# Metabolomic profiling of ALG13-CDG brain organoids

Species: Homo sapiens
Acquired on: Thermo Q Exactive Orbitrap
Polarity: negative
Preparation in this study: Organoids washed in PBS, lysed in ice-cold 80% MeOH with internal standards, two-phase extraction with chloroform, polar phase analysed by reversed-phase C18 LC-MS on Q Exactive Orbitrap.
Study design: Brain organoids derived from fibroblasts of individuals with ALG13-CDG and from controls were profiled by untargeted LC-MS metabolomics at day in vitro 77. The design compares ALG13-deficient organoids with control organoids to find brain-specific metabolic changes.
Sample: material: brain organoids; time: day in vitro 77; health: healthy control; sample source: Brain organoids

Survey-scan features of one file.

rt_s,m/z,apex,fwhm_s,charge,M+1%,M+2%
59,709.020,1.0e6,5,1,20,-
59,560.990,9.9e5,5,1,16,46
59,693.044,5.3e5,3,-,-,-
59,155.033,5.2e5,14,-,-,-
59,141.014,1.4e6,4,-,-,-
59,642.993,9.5e5,5,1,15,28
59,724.994,9.1e5,6,1,15,20
59,169.048,8.5e5,17,-,-,-
59,806.996,6.6e5,5,1,23,-
59,791.022,5.9e5,5,1,30,-
60,291.007,3.4e6,18,-,-,-
60,373.010,2.6e6,15,1,10,-
60,470.988,1.1e6,11,1,13,-
60,701.023,4.8e5,9,-,-,-
61,537.017,9.8e5,10,-,-,-
61,634.994,6.1e5,10,-,-,-
61,961.042,5.8e5,7,-,-,-
61,666.980,4.7e5,8,-,-,-
62,156.991,1.4e7,10,1,4,8
62,238.994,4.8e6,15,1,7,8
62,336.970,2.3e6,12,-,-,-
62,455.014,1.4e6,12,-,-,-
62,926.962,5.6e5,6,1,37,-
62,567.007,1.1e7,7,1,15,6
62,731.012,4.9e6,7,1,21,7
62,582.981,4.4e6,7,1,18,13
62,715.038,3.7e6,7,1,23,5
62,746.985,2.6e6,6,1,20,13
62,828.987,2.2e6,6,1,20,14
62,910.988,1.4e6,6,1,36,17
62,127.997,1.3e6,13,-,-,-
62,388.984,1.3e6,15,-,-,-
62,306.981,1.1e6,17,-,-,-
62,762.959,7.1e5,6,-,-,-
62,619.020,6.1e5,9,-,-,-
62,716.996,4.9e5,9,-,-,-
63,485.004,1.6e7,7,1,13,6
63,551.033,9.7e6,7,1,17,4
63,649.010,7.4e6,7,1,18,6
63,633.036,5.6e6,7,1,19,5
